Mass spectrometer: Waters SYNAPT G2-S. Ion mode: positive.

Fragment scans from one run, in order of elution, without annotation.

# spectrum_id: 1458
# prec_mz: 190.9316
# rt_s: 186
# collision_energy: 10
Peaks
1. (68.4794 100)
2. (79.9071 100)
3. (139.9365 92)
4. (54.1994 88)

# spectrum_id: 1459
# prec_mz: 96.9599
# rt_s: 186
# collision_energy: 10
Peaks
1. (70.5384 100)
2. (61.9495 83)
3. (68.7830 81)
4. (94.3443 78)

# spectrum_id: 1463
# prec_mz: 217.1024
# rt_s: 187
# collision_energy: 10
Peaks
1. (217.1023 100)
2. (136.9203 55)
3. (84.0001 18)
4. (146.1146 17)
5. (134.9405 17)
6. (127.9529 16)
7. (54.0723 14)

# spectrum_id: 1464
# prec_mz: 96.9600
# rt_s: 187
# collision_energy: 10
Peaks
1. (64.3420 100)

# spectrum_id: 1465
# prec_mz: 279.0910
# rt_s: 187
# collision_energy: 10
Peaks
1. (279.0899 100)
2. (201.0421 81)
3. (201.0473 62)
4. (95.0117 41)
5. (202.0458 37)
6. (171.0314 27)
7. (197.0517 21)
8. (96.8930 13)
9. (64.0410 13)
10. (89.9372 12)

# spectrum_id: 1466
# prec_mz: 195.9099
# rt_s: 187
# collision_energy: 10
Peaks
1. (138.9493 100)
2. (132.9021 31)
3. (170.4830 31)
4. (128.8396 29)
5. (63.3267 27)
6. (99.5164 27)
7. (97.5434 26)
8. (125.2091 26)

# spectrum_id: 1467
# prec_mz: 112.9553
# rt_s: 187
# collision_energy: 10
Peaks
1. (102.1011 100)
2. (61.3607 91)
3. (68.3322 85)
4. (70.5653 85)
5. (62.0388 80)
6. (75.2418 80)
7. (81.6661 80)
8. (100.4615 80)

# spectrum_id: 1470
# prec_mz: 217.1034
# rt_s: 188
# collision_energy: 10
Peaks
1. (136.9177 100)
2. (136.9311 100)
3. (118.9198 83)
4. (217.1038 75)
5. (124.1451 50)
6. (63.0411 40)
7. (72.9590 39)
8. (75.8887 39)

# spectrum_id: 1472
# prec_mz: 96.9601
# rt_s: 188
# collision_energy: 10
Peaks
1. (94.4230 100)
2. (53.9782 79)
3. (78.2337 79)

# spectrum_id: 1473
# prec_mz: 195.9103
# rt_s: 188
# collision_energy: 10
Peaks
1. (158.9582 100)
2. (140.9236 96)
3. (138.9635 81)
4. (113.9671 68)
5. (143.0493 57)

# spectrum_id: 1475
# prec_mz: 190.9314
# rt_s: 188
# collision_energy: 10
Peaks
1. (150.9112 100)
2. (104.0046 64)
3. (115.0504 64)
4. (87.9012 56)

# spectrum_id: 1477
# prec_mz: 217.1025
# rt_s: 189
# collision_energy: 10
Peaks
1. (217.1031 100)
2. (136.9300 34)
3. (136.9212 24)
4. (143.8673 15)
5. (140.1355 13)
6. (136.9354 13)

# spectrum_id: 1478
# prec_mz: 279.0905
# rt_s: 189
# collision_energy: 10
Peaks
1. (201.0446 100)
2. (279.0891 50)
3. (130.0480 38)
4. (131.9554 35)
5. (125.9364 19)
6. (239.8537 19)
7. (79.0955 16)
8. (202.2269 16)
9. (91.0244 15)
10. (133.0063 15)

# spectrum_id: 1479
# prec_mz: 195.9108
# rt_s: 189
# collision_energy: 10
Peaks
1. (85.2189 100)
2. (57.4130 75)
3. (77.9973 75)
4. (113.1688 75)
5. (129.2248 75)
6. (138.6090 75)
7. (138.9607 75)
8. (160.8826 75)

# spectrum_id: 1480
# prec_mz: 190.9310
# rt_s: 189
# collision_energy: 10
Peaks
1. (156.1392 100)
2. (148.9341 94)
3. (74.4226 88)
4. (86.7250 88)
5. (178.4309 88)
6. (53.1776 88)
7. (61.4138 82)
8. (143.7651 82)

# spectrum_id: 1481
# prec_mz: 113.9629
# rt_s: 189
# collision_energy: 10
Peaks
1. (50.9253 100)
2. (72.4045 100)
3. (111.5884 100)
4. (53.2671 97)
5. (75.4571 93)

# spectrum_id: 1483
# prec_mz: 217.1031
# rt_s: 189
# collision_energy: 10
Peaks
1. (217.1022 100)
2. (88.2909 38)
3. (86.5284 31)
4. (115.0527 19)
5. (71.9952 16)
6. (117.7184 14)
7. (113.3921 12)
8. (57.1357 11)
9. (70.1190 11)
10. (191.4898 11)

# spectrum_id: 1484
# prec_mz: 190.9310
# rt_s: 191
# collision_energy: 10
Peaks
1. (131.9093 100)
2. (175.7855 56)
3. (55.0214 52)
4. (138.6262 52)

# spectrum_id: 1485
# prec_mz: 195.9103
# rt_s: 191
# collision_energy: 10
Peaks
1. (114.0518 100)
2. (117.9352 92)
3. (55.7015 67)
4. (74.8679 58)
5. (79.1791 58)
6. (95.3959 58)
7. (131.4900 58)

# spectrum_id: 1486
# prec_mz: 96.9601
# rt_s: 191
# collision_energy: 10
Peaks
1. (75.6538 100)
2. (73.7091 93)
3. (52.9700 88)
4. (66.5397 88)

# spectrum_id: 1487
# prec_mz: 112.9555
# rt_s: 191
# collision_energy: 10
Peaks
1. (72.6476 100)
2. (59.4180 93)
3. (85.7083 88)
4. (105.1489 88)

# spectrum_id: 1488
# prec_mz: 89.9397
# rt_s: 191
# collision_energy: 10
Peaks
1. (82.3687 100)
2. (72.3572 88)

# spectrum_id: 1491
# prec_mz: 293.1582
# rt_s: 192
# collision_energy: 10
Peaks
1. (145.0276 100)
2. (293.1616 75)
3. (163.0432 61)
4. (234.1334 34)
5. (140.9153 30)
6. (117.0290 27)
7. (275.1467 27)
8. (162.8184 20)
9. (201.1004 20)
10. (169.8622 19)

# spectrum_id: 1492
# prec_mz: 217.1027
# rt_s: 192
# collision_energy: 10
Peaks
1. (217.1033 100)
2. (119.0485 20)
3. (158.0819 12)
4. (96.1059 12)

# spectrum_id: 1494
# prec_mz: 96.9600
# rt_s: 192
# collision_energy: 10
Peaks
1. (68.0943 100)
2. (70.4488 84)

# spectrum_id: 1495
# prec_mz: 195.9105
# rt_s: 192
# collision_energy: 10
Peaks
1. (138.9628 100)
2. (108.9602 66)
3. (184.0099 60)
4. (138.9526 57)
5. (53.0825 45)
6. (107.0846 32)
7. (158.9621 32)
8. (55.9795 30)
9. (79.0897 30)

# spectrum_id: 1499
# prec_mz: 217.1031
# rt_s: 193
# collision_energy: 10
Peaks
1. (217.1007 100)
2. (140.9118 26)
3. (171.0319 23)
4. (150.0985 21)
5. (119.8461 19)
6. (209.7609 16)
7. (124.8497 15)
8. (54.9339 14)
9. (154.0034 14)
10. (172.9732 14)

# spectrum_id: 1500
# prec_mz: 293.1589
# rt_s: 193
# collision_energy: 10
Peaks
1. (293.1616 100)
2. (172.0933 79)
3. (234.1122 50)
4. (89.0379 44)
5. (149.8551 36)
6. (163.0392 24)
7. (126.8824 21)
8. (129.0257 20)
9. (157.1147 20)

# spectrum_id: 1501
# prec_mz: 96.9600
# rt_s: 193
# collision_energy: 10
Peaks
1. (77.1351 100)
2. (51.0918 93)
3. (66.7199 93)
4. (81.0393 93)

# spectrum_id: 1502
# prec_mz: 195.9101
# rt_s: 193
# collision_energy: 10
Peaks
1. (156.9617 100)
2. (56.2980 34)
3. (50.6755 31)
4. (74.8701 31)
5. (177.4032 31)
6. (52.6087 29)
7. (74.5307 29)
8. (160.0886 29)

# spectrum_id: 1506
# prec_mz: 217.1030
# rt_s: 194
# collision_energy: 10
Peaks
1. (118.9204 100)
2. (217.1012 30)
3. (119.0586 23)
4. (188.0368 20)
5. (136.9292 17)
6. (144.0823 16)
7. (98.0369 15)
8. (136.9194 12)
9. (55.9852 11)
10. (94.0792 11)

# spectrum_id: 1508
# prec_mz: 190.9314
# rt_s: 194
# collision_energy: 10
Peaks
1. (175.0373 100)
2. (132.9017 70)
3. (155.9247 58)
4. (71.9671 45)
5. (106.8849 42)

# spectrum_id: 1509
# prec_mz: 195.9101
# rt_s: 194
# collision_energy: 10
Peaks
1. (156.9633 100)
2. (152.9014 74)
3. (158.9211 63)
4. (171.8760 56)

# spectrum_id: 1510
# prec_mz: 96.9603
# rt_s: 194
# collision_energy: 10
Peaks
1. (51.2608 100)
2. (53.9352 79)
3. (73.2059 79)
4. (84.7935 79)
5. (69.4663 74)
6. (75.3603 74)

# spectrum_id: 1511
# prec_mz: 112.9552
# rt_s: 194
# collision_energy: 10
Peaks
1. (64.6845 100)
2. (52.3827 86)
3. (84.4668 81)
4. (107.7418 75)

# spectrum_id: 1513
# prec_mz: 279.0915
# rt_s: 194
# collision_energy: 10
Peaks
1. (128.0594 100)
2. (156.8943 100)
3. (201.0405 86)
4. (214.2570 83)
5. (263.8641 83)
6. (224.1543 78)
7. (279.0947 78)
8. (201.0471 78)
9. (70.9440 70)
10. (115.0466 65)

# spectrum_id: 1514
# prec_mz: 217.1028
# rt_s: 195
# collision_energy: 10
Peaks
1. (118.9180 100)
2. (109.0458 75)
3. (176.9283 75)
4. (136.9279 67)
5. (83.0884 44)
6. (72.9979 42)
7. (146.1647 39)

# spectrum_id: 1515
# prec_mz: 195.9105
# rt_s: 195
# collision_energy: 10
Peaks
1. (118.9198 100)
2. (104.1276 54)
3. (111.1095 54)
4. (171.8078 54)

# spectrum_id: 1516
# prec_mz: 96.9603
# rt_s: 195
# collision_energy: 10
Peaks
1. (64.0485 100)
2. (94.9483 97)
3. (54.0490 88)
4. (72.9646 88)

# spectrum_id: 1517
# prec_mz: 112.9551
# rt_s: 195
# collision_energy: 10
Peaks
1. (75.4320 100)
2. (69.6716 79)
3. (106.9294 79)
4. (88.5930 74)

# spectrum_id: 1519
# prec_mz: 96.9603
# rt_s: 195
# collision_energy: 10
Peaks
1. (72.5712 100)
2. (64.2582 68)
3. (78.3800 65)
4. (52.7412 54)
5. (61.4891 54)
6. (89.6235 54)

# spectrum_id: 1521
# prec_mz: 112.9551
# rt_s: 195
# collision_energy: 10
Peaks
1. (106.0802 100)
2. (61.7225 78)
3. (70.2811 78)
4. (89.9486 78)

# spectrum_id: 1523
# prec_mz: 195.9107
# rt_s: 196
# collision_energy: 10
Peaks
1. (156.9601 100)
2. (72.4289 52)
3. (108.7309 52)
4. (66.7264 49)
5. (66.4693 45)
6. (90.4988 45)
7. (125.0392 45)
8. (152.7097 45)
9. (178.5664 45)

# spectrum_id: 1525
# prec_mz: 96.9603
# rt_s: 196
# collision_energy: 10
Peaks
1. (91.6919 100)
2. (76.9627 95)
3. (70.1430 85)
4. (65.7931 75)
5. (60.1377 70)
6. (61.8453 70)
7. (84.6102 70)

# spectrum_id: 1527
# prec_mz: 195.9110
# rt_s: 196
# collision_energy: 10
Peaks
1. (108.8357 100)
2. (112.8245 85)
3. (139.4473 75)
4. (73.5523 75)

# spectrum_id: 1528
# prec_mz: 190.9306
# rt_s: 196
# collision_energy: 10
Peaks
1. (151.5481 100)
2. (96.4942 91)
3. (122.1362 68)
4. (158.4800 68)
5. (64.5580 67)

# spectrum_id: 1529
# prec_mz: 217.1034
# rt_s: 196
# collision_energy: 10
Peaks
1. (176.9609 100)
2. (217.1026 86)
3. (136.9281 72)
4. (59.6439 68)
5. (86.5293 68)
6. (112.4837 68)
7. (84.5720 64)
8. (124.7913 64)

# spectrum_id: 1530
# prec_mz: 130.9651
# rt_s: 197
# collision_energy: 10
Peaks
1. (114.0330 100)
2. (118.9049 89)
3. (119.9809 89)
4. (64.5135 84)
5. (82.4981 84)
6. (90.2255 84)
7. (72.3629 78)
8. (127.4406 78)

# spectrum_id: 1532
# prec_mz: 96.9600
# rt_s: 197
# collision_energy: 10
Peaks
1. (61.2204 100)
2. (54.5717 50)
3. (92.6811 44)
4. (50.8671 41)
5. (50.5537 38)
6. (94.1509 38)
7. (57.8368 38)
8. (66.3838 36)
9. (80.7474 36)
10. (82.9867 36)

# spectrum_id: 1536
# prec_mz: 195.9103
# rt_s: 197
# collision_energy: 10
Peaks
1. (155.9846 100)
2. (158.9543 61)
3. (120.9519 58)
4. (96.9584 42)
5. (181.0101 39)

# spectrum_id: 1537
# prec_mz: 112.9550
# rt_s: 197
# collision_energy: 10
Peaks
1. (87.2427 100)
2. (99.3742 100)
3. (79.8714 94)
4. (107.6001 88)

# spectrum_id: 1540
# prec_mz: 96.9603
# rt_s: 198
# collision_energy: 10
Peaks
1. (55.4144 100)
2. (68.1668 100)
3. (76.7447 100)
4. (89.5662 100)

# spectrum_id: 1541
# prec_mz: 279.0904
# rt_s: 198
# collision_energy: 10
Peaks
1. (279.0886 100)
2. (201.0431 43)
3. (133.9219 18)
4. (183.9182 18)
5. (189.0379 17)
6. (238.8981 17)
7. (191.8532 16)
8. (232.2163 16)
9. (195.9091 14)
10. (158.0373 14)

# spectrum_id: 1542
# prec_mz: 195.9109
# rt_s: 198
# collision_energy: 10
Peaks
1. (96.9600 100)
2. (136.9332 94)
3. (80.6543 88)
4. (124.0566 88)
5. (74.5232 82)

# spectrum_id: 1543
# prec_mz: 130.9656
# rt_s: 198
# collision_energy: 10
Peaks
1. (89.9393 100)
2. (73.3981 87)
3. (103.1595 73)
4. (50.6849 69)
5. (85.1911 69)
6. (58.7193 68)
7. (88.0057 64)

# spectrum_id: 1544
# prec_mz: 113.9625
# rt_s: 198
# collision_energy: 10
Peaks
1. (73.4736 100)
2. (98.2062 93)

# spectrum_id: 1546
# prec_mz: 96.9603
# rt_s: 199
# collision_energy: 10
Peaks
1. (73.9968 100)
2. (78.5387 98)
3. (75.7167 60)
4. (67.2162 56)
5. (69.6613 56)
6. (72.2514 56)

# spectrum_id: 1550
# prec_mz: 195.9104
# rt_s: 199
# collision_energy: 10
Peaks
1. (96.9626 100)
2. (177.0533 80)
3. (84.0733 56)
4. (117.9340 56)

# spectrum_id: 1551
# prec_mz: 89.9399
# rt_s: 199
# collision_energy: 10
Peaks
1. (54.0579 100)
2. (82.6824 94)
3. (52.7176 88)
4. (73.5988 88)

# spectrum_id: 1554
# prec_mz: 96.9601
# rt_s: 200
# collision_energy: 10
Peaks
1. (52.7330 100)

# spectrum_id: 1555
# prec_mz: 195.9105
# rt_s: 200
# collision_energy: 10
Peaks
1. (96.9607 100)
2. (181.8915 46)
3. (155.0002 35)
4. (77.0209 30)

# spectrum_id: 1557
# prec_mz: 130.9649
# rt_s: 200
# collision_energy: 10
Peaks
1. (77.7047 100)
2. (55.8045 88)
3. (60.4412 88)
4. (79.5708 88)
5. (81.9702 88)
6. (87.7513 88)
7. (58.7091 82)
8. (63.7110 82)

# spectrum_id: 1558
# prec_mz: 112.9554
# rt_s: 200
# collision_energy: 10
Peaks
1. (70.6589 100)
2. (66.2228 49)
3. (73.6748 49)
4. (62.8259 46)
5. (80.9452 46)
6. (73.6660 45)
7. (67.1275 43)
8. (73.4920 43)
9. (73.6842 43)

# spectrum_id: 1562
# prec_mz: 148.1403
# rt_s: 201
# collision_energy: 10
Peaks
1. (134.6243 100)
2. (134.1243 91)
3. (57.0942 22)
4. (81.8186 22)
5. (132.4743 22)

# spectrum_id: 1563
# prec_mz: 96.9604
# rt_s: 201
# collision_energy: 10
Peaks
1. (58.5257 100)
2. (74.7488 88)
3. (86.3912 88)
4. (51.7445 82)
5. (65.9696 82)

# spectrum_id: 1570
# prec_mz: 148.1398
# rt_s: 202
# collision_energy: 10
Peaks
1. (132.1643 100)
2. (148.1398 79)
3. (68.0241 51)
4. (126.0910 49)
5. (141.1436 46)

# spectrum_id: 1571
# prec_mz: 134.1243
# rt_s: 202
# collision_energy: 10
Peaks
1. (94.9652 100)
2. (89.6307 100)
3. (93.6743 66)
4. (73.0617 62)
5. (123.4385 58)
6. (65.1670 54)
7. (114.6359 54)
8. (116.8814 54)

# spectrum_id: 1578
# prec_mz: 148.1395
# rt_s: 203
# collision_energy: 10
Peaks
1. (112.1113 100)
2. (112.9559 85)
3. (88.9164 74)
4. (80.1113 74)
5. (138.8308 70)

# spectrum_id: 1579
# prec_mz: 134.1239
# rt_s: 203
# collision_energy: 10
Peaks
1. (127.8833 100)
2. (53.0485 88)
3. (64.0309 88)
4. (77.9067 82)

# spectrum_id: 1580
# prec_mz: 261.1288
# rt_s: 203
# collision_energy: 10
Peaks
1. (261.1315 100)
2. (168.8888 22)
3. (85.8828 18)
4. (105.9887 17)

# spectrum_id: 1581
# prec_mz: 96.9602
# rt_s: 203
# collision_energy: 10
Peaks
1. (74.1847 100)
2. (51.3151 45)
3. (62.1091 45)
4. (87.0909 45)

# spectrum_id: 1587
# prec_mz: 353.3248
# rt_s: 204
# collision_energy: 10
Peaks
1. (353.3275 100)
2. (152.1164 10)
3. (112.1112 9)
4. (129.1366 9)
5. (204.0700 8)
6. (208.1674 6)
7. (175.1239 6)
8. (130.1402 5)
9. (146.0567 5)
10. (316.7529 4)

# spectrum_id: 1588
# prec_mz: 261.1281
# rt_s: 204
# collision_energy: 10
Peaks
1. (261.1316 100)
2. (223.9048 21)
3. (177.9212 19)
4. (112.9208 15)
5. (149.8703 11)
6. (219.8928 11)
7. (178.9084 10)
8. (224.9054 10)
9. (185.1798 8)
10. (66.9119 7)

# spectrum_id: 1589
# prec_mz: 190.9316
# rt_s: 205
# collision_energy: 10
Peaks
1. (150.0247 100)
2. (132.9023 94)
3. (66.5236 94)
4. (73.3050 88)
5. (87.3628 88)
6. (184.9984 82)

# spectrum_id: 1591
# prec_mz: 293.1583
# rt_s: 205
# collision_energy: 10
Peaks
1. (293.1581 100)
2. (163.0379 71)
3. (135.0441 26)
4. (164.0399 24)
5. (145.0267 16)
6. (204.1196 14)
7. (89.0397 14)
8. (135.0399 13)
9. (114.1051 11)
10. (233.1290 7)

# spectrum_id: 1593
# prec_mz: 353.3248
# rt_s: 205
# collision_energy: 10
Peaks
1. (208.1697 100)
2. (167.1298 48)
3. (279.2455 48)
4. (252.8252 45)
5. (274.8370 44)
6. (296.8156 41)
7. (353.3243 41)
8. (261.2317 40)
9. (112.1122 31)
10. (206.8391 28)

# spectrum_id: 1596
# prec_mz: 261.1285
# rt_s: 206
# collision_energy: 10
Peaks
1. (261.1272 100)
2. (223.9062 28)
3. (130.9626 23)
4. (172.8491 17)
5. (217.1438 17)

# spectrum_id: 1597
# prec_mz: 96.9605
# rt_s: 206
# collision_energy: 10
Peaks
1. (75.0980 100)

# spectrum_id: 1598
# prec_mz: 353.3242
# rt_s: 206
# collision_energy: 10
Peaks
1. (353.3244 100)
2. (228.9586 33)
3. (162.2068 28)
4. (279.2406 25)
5. (175.9641 16)
6. (121.0804 15)
7. (280.7841 15)
8. (304.1039 15)
9. (245.2723 14)
10. (250.8621 13)

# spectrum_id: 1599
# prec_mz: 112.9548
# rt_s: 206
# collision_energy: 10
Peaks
1. (55.6779 100)
2. (89.9372 84)
3. (95.3404 84)
4. (72.7759 79)
5. (56.3574 79)
6. (64.8675 74)
7. (99.6571 74)

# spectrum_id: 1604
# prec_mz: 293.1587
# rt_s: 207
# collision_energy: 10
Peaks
1. (252.8950 100)
2. (285.7475 100)
3. (293.1546 77)
4. (118.0367 74)
5. (276.1248 54)
6. (120.0784 49)
7. (202.8552 41)
8. (163.0403 38)

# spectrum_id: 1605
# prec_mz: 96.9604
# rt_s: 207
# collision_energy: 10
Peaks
1. (65.7393 100)
2. (64.0764 83)

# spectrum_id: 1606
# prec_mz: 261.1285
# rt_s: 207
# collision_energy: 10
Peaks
1. (261.1288 100)
2. (201.9227 58)
3. (225.6213 35)
4. (117.2207 31)
5. (67.3856 29)
6. (67.6466 29)
7. (57.3955 28)
8. (65.8232 27)
9. (76.4532 27)
10. (103.6172 27)

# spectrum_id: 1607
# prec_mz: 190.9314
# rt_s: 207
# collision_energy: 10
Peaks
1. (99.5337 100)
2. (90.9731 79)
3. (104.2804 79)
4. (74.9388 74)
5. (179.4787 74)

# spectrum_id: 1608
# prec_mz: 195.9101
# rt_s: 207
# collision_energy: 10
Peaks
1. (125.8920 100)
2. (89.9372 69)
3. (51.9933 47)
4. (96.9606 44)

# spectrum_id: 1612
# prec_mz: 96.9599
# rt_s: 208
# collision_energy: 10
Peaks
1. (55.8496 100)
2. (65.6956 85)
3. (67.7596 85)
4. (53.1044 79)

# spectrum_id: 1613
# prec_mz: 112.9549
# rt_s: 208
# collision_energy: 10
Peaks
1. (99.8200 100)
2. (69.1112 89)
3. (106.2468 79)
4. (81.8362 77)
5. (75.6100 74)

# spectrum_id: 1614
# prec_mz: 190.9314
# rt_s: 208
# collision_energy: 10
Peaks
1. (134.8917 100)
2. (56.7400 41)
3. (50.4639 38)
4. (129.1489 38)
5. (188.6581 38)
6. (71.3478 38)
7. (52.2812 37)

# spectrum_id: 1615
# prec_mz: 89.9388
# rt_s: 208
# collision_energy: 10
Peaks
1. (86.8573 100)

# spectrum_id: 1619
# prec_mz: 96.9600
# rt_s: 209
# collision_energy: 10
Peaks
1. (74.2515 100)
2. (74.8944 93)

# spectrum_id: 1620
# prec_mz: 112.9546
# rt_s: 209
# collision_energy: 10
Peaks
1. (81.7160 100)
2. (73.1825 54)
3. (95.9192 54)
4. (83.0286 50)

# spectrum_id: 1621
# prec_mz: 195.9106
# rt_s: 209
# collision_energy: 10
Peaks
1. (149.9046 100)
2. (106.9228 79)
3. (127.9926 79)
4. (125.9365 50)
5. (140.9607 50)

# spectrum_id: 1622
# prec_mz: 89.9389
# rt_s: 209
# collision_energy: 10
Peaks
1. (61.9559 100)
2. (57.9289 94)
3. (68.2215 94)

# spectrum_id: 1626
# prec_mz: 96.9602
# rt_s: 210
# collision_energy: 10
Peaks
1. (61.3775 100)
2. (51.6871 79)

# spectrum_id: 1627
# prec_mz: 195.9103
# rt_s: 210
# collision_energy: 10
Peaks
1. (50.5121 100)
2. (67.7172 100)
3. (161.3343 100)
4. (119.6956 93)
5. (124.2243 93)
6. (131.8612 93)

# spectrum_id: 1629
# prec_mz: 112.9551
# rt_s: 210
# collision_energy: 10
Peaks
1. (74.9833 100)
2. (57.6340 75)

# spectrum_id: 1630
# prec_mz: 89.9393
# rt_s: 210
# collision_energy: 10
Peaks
1. (57.1473 100)
2. (76.9755 94)
3. (78.1972 88)
4. (86.2687 88)

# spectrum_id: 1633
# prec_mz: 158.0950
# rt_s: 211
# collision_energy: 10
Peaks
1. (158.0934 100)
2. (72.9368 27)
3. (96.9626 24)
4. (139.0047 17)
5. (112.0279 16)
6. (138.1094 14)

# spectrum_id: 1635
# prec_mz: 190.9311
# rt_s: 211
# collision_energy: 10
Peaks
1. (147.1136 100)
2. (99.8550 94)
3. (104.9275 94)
4. (155.1456 94)

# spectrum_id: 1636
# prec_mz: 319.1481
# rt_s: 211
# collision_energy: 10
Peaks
1. (297.8707 100)
2. (303.1379 70)
3. (277.1264 63)
4. (231.0731 61)
5. (190.8499 43)
6. (241.8454 35)
7. (187.0491 23)
8. (319.1484 21)
9. (202.0933 20)
10. (216.0188 16)

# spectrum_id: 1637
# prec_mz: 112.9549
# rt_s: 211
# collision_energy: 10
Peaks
1. (74.8812 100)
2. (78.6239 85)
3. (74.6865 80)
4. (78.3877 80)

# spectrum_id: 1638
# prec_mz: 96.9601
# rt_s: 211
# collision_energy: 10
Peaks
1. (57.4914 100)
2. (79.5939 91)
3. (63.9117 85)

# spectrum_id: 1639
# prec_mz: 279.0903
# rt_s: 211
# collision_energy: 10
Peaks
1. (201.0439 100)
2. (195.9120 27)
3. (244.8727 20)
4. (204.8297 19)
5. (171.0556 18)
6. (233.0705 18)
7. (68.0294 13)
8. (68.9388 12)
9. (62.9848 11)
10. (73.0589 11)

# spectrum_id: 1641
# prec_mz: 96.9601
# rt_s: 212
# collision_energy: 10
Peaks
1. (69.0571 100)
2. (63.1879 86)
3. (65.4579 86)
4. (50.2899 71)
5. (91.1128 71)
6. (67.8610 67)
7. (70.5598 67)
8. (84.0012 67)

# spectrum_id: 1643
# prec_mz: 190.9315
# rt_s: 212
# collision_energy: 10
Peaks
1. (182.4370 100)
2. (76.4840 94)
3. (80.3937 94)
4. (127.8912 94)
5. (139.0068 94)
6. (154.7882 94)
7. (117.6185 88)
8. (182.4554 88)

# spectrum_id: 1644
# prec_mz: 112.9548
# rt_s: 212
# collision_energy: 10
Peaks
1. (72.5731 100)
2. (66.9740 70)
3. (76.7581 65)

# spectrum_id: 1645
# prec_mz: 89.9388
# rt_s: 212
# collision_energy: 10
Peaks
1. (51.0634 100)
2. (72.4079 100)

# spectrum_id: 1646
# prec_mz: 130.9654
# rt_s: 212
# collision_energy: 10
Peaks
1. (57.4608 100)
2. (91.2926 100)

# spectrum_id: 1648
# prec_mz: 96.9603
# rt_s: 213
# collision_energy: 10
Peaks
1. (56.0441 100)
2. (55.0558 84)
3. (72.8903 79)

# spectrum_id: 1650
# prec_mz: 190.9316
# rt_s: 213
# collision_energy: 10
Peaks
1. (135.0392 100)
2. (146.9128 71)
3. (77.4613 68)
4. (52.1766 48)
5. (159.9807 48)
6. (128.2154 48)
7. (79.6018 47)
8. (67.3748 45)

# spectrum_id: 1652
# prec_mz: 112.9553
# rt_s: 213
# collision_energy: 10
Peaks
1. (74.9965 100)
2. (98.3404 100)
3. (72.9963 94)
4. (100.3729 88)

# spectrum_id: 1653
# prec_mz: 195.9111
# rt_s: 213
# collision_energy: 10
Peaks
1. (95.9657 100)
2. (138.9506 82)
3. (177.9175 79)
4. (54.9876 39)
5. (117.9783 39)
6. (165.1715 39)

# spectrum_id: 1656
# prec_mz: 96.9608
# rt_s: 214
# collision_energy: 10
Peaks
1. (77.2195 100)
2. (77.9513 100)

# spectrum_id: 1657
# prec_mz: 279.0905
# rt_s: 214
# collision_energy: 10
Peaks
1. (201.0455 100)
2. (173.0498 29)
3. (176.1101 13)
4. (183.7847 9)

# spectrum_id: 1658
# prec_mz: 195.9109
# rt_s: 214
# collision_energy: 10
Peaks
1. (113.9630 100)
2. (136.9305 100)
3. (83.0819 95)
4. (96.9625 95)
5. (58.9019 90)
6. (172.8194 80)
7. (67.9789 75)
8. (84.9087 75)
9. (135.0422 75)
10. (146.9029 70)

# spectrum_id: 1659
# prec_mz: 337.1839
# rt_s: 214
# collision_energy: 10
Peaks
1. (290.1440 100)
2. (321.1838 62)
3. (290.1514 50)
4. (176.0608 43)
5. (284.7931 38)
6. (308.1754 38)
7. (277.8366 37)
8. (288.1967 30)
9. (307.1726 27)
10. (135.9799 25)

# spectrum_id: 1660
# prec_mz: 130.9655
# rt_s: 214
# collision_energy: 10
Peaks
1. (105.5791 100)
2. (85.4273 94)
3. (125.0209 88)

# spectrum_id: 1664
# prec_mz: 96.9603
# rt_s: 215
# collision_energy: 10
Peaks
1. (67.0353 100)
2. (94.9482 100)
